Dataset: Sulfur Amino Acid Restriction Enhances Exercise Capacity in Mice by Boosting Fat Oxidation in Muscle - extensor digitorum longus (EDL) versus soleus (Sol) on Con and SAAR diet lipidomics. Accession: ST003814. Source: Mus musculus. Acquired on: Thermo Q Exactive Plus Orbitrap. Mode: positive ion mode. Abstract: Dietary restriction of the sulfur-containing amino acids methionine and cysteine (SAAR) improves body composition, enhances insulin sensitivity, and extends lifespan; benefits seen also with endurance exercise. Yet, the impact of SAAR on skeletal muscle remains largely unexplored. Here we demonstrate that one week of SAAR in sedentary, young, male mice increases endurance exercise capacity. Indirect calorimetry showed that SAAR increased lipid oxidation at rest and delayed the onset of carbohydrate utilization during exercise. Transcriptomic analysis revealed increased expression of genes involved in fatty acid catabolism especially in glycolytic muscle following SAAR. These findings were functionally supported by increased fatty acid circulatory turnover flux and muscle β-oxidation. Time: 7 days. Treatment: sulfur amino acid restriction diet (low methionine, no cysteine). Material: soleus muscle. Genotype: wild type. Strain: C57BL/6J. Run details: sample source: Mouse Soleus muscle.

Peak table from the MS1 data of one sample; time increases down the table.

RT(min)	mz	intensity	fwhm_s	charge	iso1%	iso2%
6.84	676.426	4.1e5	21	-	-	-
6.84	854.474	4.0e5	32	-	-	-
6.84	570.348	3.8e5	6	-	-	-
6.84	813.467	3.5e5	25	-	-	-
6.86	430.279	1.4e6	64	-	-	-
6.86	333.167	1.1e6	10	-	-	-
6.86	558.363	1.1e6	46	-	-	-
6.86	255.122	1.0e6	8	-	-	-
6.86	546.363	8.7e5	57	-	-	-
6.86	555.277	6.6e5	79	-	-	-
6.86	649.399	5.2e5	25	-	-	-
6.86	495.300	5.1e5	10	-	-	-
6.86	533.352	4.6e5	29	-	-	-
6.86	833.414	4.0e5	32	-	-	-
6.86	356.243	3.8e5	7	-	-	-
6.86	540.353	3.4e5	14	-	-	-
6.88	272.128	1.6e6	8	-	-	-
6.88	267.195	1.3e6	38	-	-	-
6.88	361.201	8.3e5	10	-	-	-
6.88	686.395	5.1e5	11	-	-	-
6.88	549.347	4.1e5	15	-	-	-
6.88	866.474	3.2e5	21	-	-	-
6.88	734.395	3.2e5	20	-	-	-
6.90	311.200	1.4e6	10	-	-	-
6.90	674.504	6.0e5	15	-	-	-
6.90	252.102	5.1e5	6	-	-	-
6.90	868.490	4.7e5	49	-	-	-
6.90	759.377	4.4e5	39	-	-	-
6.90	944.506	4.0e5	14	-	-	-
6.90	942.527	3.3e5	24	-	-	-
6.90	792.437	3.2e5	25	-	-	-
6.90	811.451	3.0e5	13	-	-	-
6.93	594.348	2.1e6	29	1	28	-
6.93	265.216	2.0e6	29	1	19	-
6.93	532.348	1.7e6	47	-	-	-
6.93	648.395	1.6e6	45	-	-	-
6.93	504.316	1.6e6	75	-	-	-
6.93	828.459	1.2e6	43	1	46	-
6.93	484.327	1.2e6	49	-	-	-
6.93	351.216	1.1e6	72	-	-	-
